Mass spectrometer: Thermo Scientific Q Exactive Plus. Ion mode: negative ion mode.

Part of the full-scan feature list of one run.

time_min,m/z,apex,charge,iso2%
11.77,341.1970,5.4e5,1,-
11.77,289.0706,3.9e5,-,-
11.77,585.2717,2.5e5,-,-
11.77,393.1822,2.5e5,-,-
11.77,515.2690,1.7e5,-,-
11.77,679.2241,1.7e5,-,-
11.77,841.3981,1.2e5,-,-
11.78,473.2522,7.2e5,1,-
11.78,554.3484,7.0e5,-,-
11.78,490.2809,4.3e5,1,-
11.78,887.4066,4.0e5,1,13
11.78,506.3485,3.3e5,-,-
11.78,468.2595,2.5e5,1,-
11.78,505.1895,2.3e5,-,-
11.78,781.4092,1.4e5,1,-
11.78,723.2503,1.2e5,1,-
11.80,931.4356,4.5e5,1,-
11.80,311.2230,2.8e5,-,-
11.81,975.4457,3.3e5,1,19
11.81,343.2127,3.2e5,1,-
11.81,767.2988,1.0e5,-,-
11.82,524.3419,5.0e5,1,-
11.82,540.2751,4.9e5,1,-
11.82,167.1442,1.4e5,-,-
11.82,357.2759,1.1e5,-,-
11.82,385.2058,9.3e4,-,-
11.83,1019.4735,2.4e5,1,18
11.83,403.2490,2.3e5,1,-
11.83,537.2344,1.7e5,-,-
11.83,393.1949,1.3e5,1,-
11.83,449.2547,1.3e5,1,-
11.83,570.3436,3.2e5,1,-
11.83,241.1448,2.1e5,-,-
11.83,1063.5015,2.1e5,1,23
11.85,469.2267,7.0e5,1,-
11.85,483.3329,4.7e5,1,-
11.85,315.0640,4.1e5,-,-
11.85,607.3139,1.8e5,1,-
11.85,1107.5082,1.8e5,1,19
11.85,1151.5351,1.5e5,1,-
11.85,474.3068,1.3e5,-,-
11.85,505.1355,9.7e4,-,-
11.85,517.2082,9.4e4,-,-
11.85,400.0802,9.2e4,-,-
11.86,395.1898,4.9e5,1,-
11.86,265.1446,2.8e5,-,-
11.86,353.1972,2.3e5,1,-
11.86,609.3292,1.2e5,-,-
11.86,1195.5628,8.8e4,1,-
11.88,535.2736,4.3e5,1,-
11.88,313.0720,4.1e5,-,-
11.88,455.2653,3.9e5,-,-
11.88,481.2387,1.7e5,-,-
11.88,365.1970,1.6e5,-,-
11.88,187.1341,1.3e5,-,-
11.88,693.3702,9.7e4,-,-
11.88,486.2011,1.3e5,1,-
11.88,102.9487,1.2e5,-,-
11.89,408.2967,4.0e5,1,-
11.89,513.2892,2.9e5,1,-
11.89,618.4123,1.4e5,-,-
11.89,473.1089,1.2e5,-,-
11.90,509.2214,5.2e5,1,-
11.90,599.2513,3.0e5,1,-
11.90,449.2005,2.6e5,1,-
11.90,301.1194,2.2e5,-,-
11.91,553.3203,9.4e5,1,4
11.91,415.2704,2.2e5,1,-
11.91,327.2653,2.2e5,-,-
11.91,314.1763,1.8e5,-,-
11.91,290.1975,1.5e5,-,-
11.91,399.1845,1.2e5,-,-
11.92,329.2334,6.7e5,1,-
11.92,296.1292,3.4e5,-,-
11.92,331.2491,2.4e5,-,-
11.92,435.2869,1.4e5,-,-
11.92,729.3703,1.4e5,-,-
11.94,783.4400,9.0e5,1,13
11.94,633.2928,5.8e5,1,-
11.94,511.2373,5.4e5,1,-
11.94,550.3213,5.3e5,1,-
11.94,418.2635,1.7e5,-,-
11.95,539.2301,1.7e5,1,-
11.95,409.2233,1.5e5,1,-
11.96,187.8611,6.3e5,-,-
11.96,189.8582,3.9e5,-,-
11.96,457.2809,3.8e5,-,-
11.96,141.8680,1.0e5,-,-
11.97,387.2866,7.2e5,1,-
11.97,160.8420,3.2e5,-,-
11.97,162.8391,2.9e5,-,-
11.97,101.9808,2.8e5,-,-
11.97,193.0870,2.4e5,-,-
11.97,124.0015,1.2e5,-,-
11.97,585.2723,9.0e4,-,-
11.98,483.3328,4.5e5,1,-
11.98,313.2385,2.3e5,-,-
11.98,463.3067,1.7e5,-,-
11.98,795.4768,1.6e5,-,-
11.98,449.2300,1.5e5,-,-
